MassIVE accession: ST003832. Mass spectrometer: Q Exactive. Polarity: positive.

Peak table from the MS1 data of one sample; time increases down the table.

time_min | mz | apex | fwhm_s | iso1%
3.25 | 509.190 | 1.1e5 | 9 | -
3.25 | 177.056 | 1.0e5 | 25 | -
3.25 | 142.050 | 8.6e4 | 70 | -
3.25 | 905.592 | 6.8e4 | 25 | -
3.25 | 164.092 | 6.6e4 | 19 | -
3.25 | 228.123 | 6.1e4 | 18 | -
3.27 | 358.079 | 2.1e5 | 21 | -
3.27 | 245.076 | 1.8e5 | 25 | -
3.27 | 287.056 | 7.1e4 | 7 | -
3.27 | 189.087 | 6.5e4 | 15 | -
3.27 | 749.621 | 6.4e4 | 18 | -
3.27 | 142.086 | 5.9e4 | 13 | -
3.30 | 202.071 | 4.2e5 | 22 | -
3.30 | 222.097 | 3.3e5 | 22 | -
3.30 | 458.093 | 3.2e5 | 33 | 23
3.30 | 429.080 | 2.2e5 | 19 | -
3.30 | 275.087 | 2.1e5 | 28 | -
3.30 | 423.129 | 1.8e5 | 25 | -
3.30 | 457.097 | 1.7e5 | 28 | -
3.30 | 146.118 | 1.7e5 | 27 | -
3.30 | 523.206 | 1.7e5 | 18 | -
3.30 | 497.190 | 1.5e5 | 28 | -
3.30 | 465.152 | 1.4e5 | 16 | -
3.30 | 394.150 | 1.3e5 | 21 | -
3.30 | 201.056 | 1.3e5 | 28 | -
3.30 | 439.136 | 1.3e5 | 15 | -
3.30 | 451.137 | 1.2e5 | 7 | -
3.30 | 375.049 | 1.1e5 | 18 | -
3.30 | 259.062 | 1.1e5 | 19 | -
3.30 | 229.154 | 9.8e4 | 96 | -
3.30 | 778.573 | 8.8e4 | 16 | -
3.30 | 372.130 | 8.4e4 | 18 | -
3.30 | 456.150 | 8.3e4 | 6 | -
3.30 | 207.074 | 8.0e4 | 18 | -
3.30 | 128.042 | 7.8e4 | 22 | -
3.30 | 188.092 | 7.8e4 | 19 | -
3.30 | 270.315 | 7.6e4 | 34 | -
3.30 | 457.146 | 7.5e4 | 9 | -
3.30 | 147.055 | 7.1e4 | 7 | -
3.30 | 134.060 | 6.5e4 | 16 | -
3.30 | 188.128 | 6.4e4 | 35 | -
3.30 | 627.533 | 6.1e4 | 16 | -
3.32 | 167.082 | 4.0e5 | 28 | -
3.32 | 152.071 | 3.6e5 | 21 | -
3.32 | 397.113 | 2.5e5 | 25 | -
3.32 | 271.045 | 1.1e5 | 22 | -
3.32 | 616.132 | 9.5e4 | 10 | -
3.32 | 371.124 | 8.5e4 | 10 | -
3.32 | 860.613 | 7.2e4 | 18 | -
3.32 | 462.053 | 6.3e4 | 9 | -
3.35 | 95.060 | 2.8e5 | 21 | -
3.37 | 854.567 | 6.5e4 | 16 | -
3.37 | 187.096 | 6.3e4 | 12 | -
3.37 | 380.099 | 5.4e4 | 6 | -
3.40 | 214.071 | 2.9e5 | 34 | -
3.40 | 463.049 | 9.6e4 | 33 | -
3.40 | 748.576 | 7.9e4 | 16 | -
3.40 | 791.624 | 6.3e4 | 18 | -
3.40 | 360.109 | 5.8e4 | 13 | -
3.40 | 86.060 | 5.7e4 | 13 | -
3.42 | 150.055 | 1.0e5 | 19 | -
3.42 | 262.092 | 9.4e4 | 34 | -
3.42 | 858.597 | 7.9e4 | 24 | -
3.45 | 289.072 | 4.5e5 | 18 | -
3.45 | 219.097 | 1.4e5 | 31 | -
3.45 | 90.091 | 8.3e4 | 49 | -
3.45 | 562.427 | 6.5e4 | 10 | -
3.47 | 128.071 | 5.7e4 | 25 | -
3.50 | 168.066 | 3.4e5 | 22 | -
3.50 | 218.102 | 1.2e5 | 45 | -
3.50 | 169.134 | 7.5e4 | 24 | -
3.50 | 229.199 | 7.3e4 | 9 | -
3.50 | 215.066 | 6.5e4 | 22 | -
3.50 | 675.541 | 6.2e4 | 12 | -
3.52 | 176.092 | 2.4e5 | 31 | -
3.52 | 150.076 | 2.0e5 | 39 | -
3.52 | 340.104 | 1.8e5 | 31 | -
3.52 | 174.076 | 1.6e5 | 49 | -
3.52 | 280.102 | 8.2e4 | 49 | -
3.52 | 150.113 | 8.1e4 | 21 | -
3.52 | 93.021 | 6.8e4 | 39 | -
3.52 | 721.591 | 6.5e4 | 10 | -
3.52 | 781.554 | 6.4e4 | 33 | -
3.52 | 78.174 | 5.6e4 | 12 | -
3.52 | 84.285 | 4.6e4 | 22 | -
3.55 | 186.076 | 1.9e5 | 45 | -
3.55 | 343.063 | 1.0e5 | 61 | -
3.55 | 131.034 | 8.1e4 | 13 | -
3.55 | 168.123 | 6.9e4 | 16 | -
3.55 | 156.066 | 6.5e4 | 19 | -
3.55 | 280.136 | 6.2e4 | 24 | -
3.57 | 180.078 | 3.0e5 | 10 | -
3.57 | 231.097 | 1.9e5 | 30 | -
3.57 | 123.100 | 6.5e4 | 31 | -
3.60 | 488.178 | 9.8e4 | 16 | -
3.60 | 522.356 | 6.7e4 | 31 | -
3.60 | 99.055 | 5.9e4 | 13 | -
3.62 | 537.078 | 2.7e5 | 49 | 28
3.62 | 224.128 | 6.1e4 | 37 | -
3.62 | 231.124 | 6.1e4 | 37 | -
3.62 | 284.294 | 5.1e4 | 10 | -
3.62 | 125.090 | 5.1e4 | 9 | -
3.65 | 180.025 | 1.2e5 | 6 | -
3.65 | 289.102 | 9.8e4 | 34 | -
3.65 | 686.191 | 8.8e4 | 25 | -
3.65 | 811.667 | 6.3e4 | 21 | -
3.65 | 149.071 | 5.6e4 | 13 | -
3.65 | 158.081 | 5.6e4 | 21 | -
3.65 | 116.071 | 5.6e4 | 16 | -
3.67 | 632.183 | 2.7e5 | 36 | -
3.67 | 337.128 | 2.1e5 | 19 | -
3.67 | 271.092 | 1.1e5 | 94 | -
3.67 | 230.066 | 9.2e4 | 31 | -
3.67 | 792.589 | 7.3e4 | 28 | -
3.67 | 451.124 | 7.3e4 | 21 | -
3.67 | 516.173 | 7.2e4 | 18 | -
3.67 | 221.170 | 6.1e4 | 10 | -
3.67 | 75.055 | 5.5e4 | 24 | -
3.70 | 213.087 | 7.5e4 | 27 | -
3.70 | 256.175 | 6.3e4 | 30 | -
3.70 | 537.166 | 6.2e4 | 13 | -
3.70 | 180.070 | 6.1e4 | 16 | -
3.72 | 343.113 | 2.5e5 | 40 | -
3.72 | 100.076 | 8.0e4 | 39 | -
3.72 | 169.097 | 6.5e4 | 9 | -
3.72 | 415.211 | 6.2e4 | 16 | -
3.75 | 252.107 | 4.7e5 | 28 | -
3.75 | 180.022 | 2.4e5 | 27 | -
3.75 | 646.180 | 7.1e4 | 18 | -
3.75 | 180.111 | 6.8e4 | 18 | -
3.75 | 313.176 | 6.6e4 | 16 | -
3.77 | 181.084 | 2.8e5 | 42 | -
3.77 | 180.097 | 2.1e5 | 40 | -
3.77 | 200.092 | 1.1e5 | 25 | -
3.77 | 74.060 | 8.9e4 | 27 | -
3.77 | 394.114 | 7.8e4 | 28 | -
3.77 | 531.053 | 6.2e4 | 22 | -
3.80 | 126.055 | 1.0e5 | 46 | -
3.80 | 249.071 | 8.8e4 | 33 | -
3.80 | 250.092 | 6.5e4 | 30 | -
3.82 | 366.119 | 3.3e5 | 31 | -
3.82 | 72.044 | 3.3e5 | 40 | -
3.82 | 284.060 | 2.2e5 | 43 | -
3.82 | 420.094 | 1.8e5 | 61 | -
3.82 | 356.135 | 1.7e5 | 15 | -
3.82 | 664.210 | 1.1e5 | 36 | -
3.82 | 393.159 | 8.1e4 | 21 | -
3.82 | 633.186 | 7.8e4 | 21 | -
3.82 | 631.187 | 7.2e4 | 21 | -
3.82 | 213.123 | 7.1e4 | 13 | -
3.82 | 212.164 | 7.0e4 | 18 | -
3.82 | 222.061 | 6.8e4 | 19 | -
3.82 | 301.102 | 6.2e4 | 13 | -
3.85 | 650.194 | 2.3e5 | 28 | 32
3.85 | 88.039 | 1.2e5 | 43 | -
3.85 | 523.080 | 9.2e4 | 12 | -
3.85 | 590.173 | 8.2e4 | 30 | -
3.85 | 205.086 | 8.1e4 | 27 | -
3.85 | 672.176 | 7.8e4 | 28 | -
3.85 | 193.143 | 7.4e4 | 42 | -
3.85 | 237.169 | 7.2e4 | 46 | -
3.85 | 748.576 | 6.3e4 | 12 | -
3.85 | 302.070 | 6.2e4 | 10 | -
3.85 | 663.453 | 5.7e4 | 15 | -
3.87 | 180.080 | 5.0e5 | 24 | -
3.87 | 365.123 | 8.2e4 | 28 | -
3.87 | 158.094 | 7.9e4 | 16 | -
3.87 | 244.081 | 4.7e4 | 15 | -
3.90 | 220.081 | 2.1e5 | 31 | -
3.90 | 504.173 | 1.2e5 | 88 | -
3.90 | 368.135 | 9.2e4 | 15 | -
3.90 | 544.169 | 9.1e4 | 24 | -
3.90 | 229.199 | 6.5e4 | 19 | -
3.90 | 86.060 | 5.5e4 | 18 | -
3.92 | 180.152 | 2.1e5 | 30 | -
3.92 | 139.087 | 1.2e5 | 31 | -
3.92 | 180.102 | 8.9e4 | 10 | -
3.92 | 185.056 | 5.8e4 | 13 | -
3.95 | 477.044 | 1.1e5 | 42 | -
3.95 | 340.123 | 6.0e4 | 24 | -
3.95 | 949.165 | 5.9e4 | 12 | -
3.95 | 155.107 | 4.8e4 | 6 | -
3.97 | 206.083 | 1.7e5 | 42 | -
3.97 | 215.103 | 1.6e5 | 46 | -
3.97 | 346.077 | 9.6e4 | 22 | -
3.97 | 84.044 | 9.6e4 | 64 | -
3.97 | 248.076 | 6.8e4 | 9 | -
4.00 | 386.073 | 2.0e5 | 45 | -
4.00 | 233.046 | 1.2e5 | 42 | -
4.00 | 767.575 | 4.7e4 | 16 | -
4.02 | 508.118 | 7.7e4 | 16 | -
4.02 | 486.089 | 6.7e4 | 13 | -
4.02 | 250.941 | 5.8e4 | 9 | -
4.05 | 494.100 | 2.4e5 | 54 | -
4.05 | 509.071 | 2.1e5 | 46 | -
4.05 | 523.206 | 9.6e4 | 19 | -
4.05 | 112.039 | 8.2e4 | 30 | -
4.05 | 541.217 | 8.1e4 | 13 | -
4.05 | 371.315 | 7.3e4 | 15 | -
4.05 | 137.059 | 6.9e4 | 12 | -
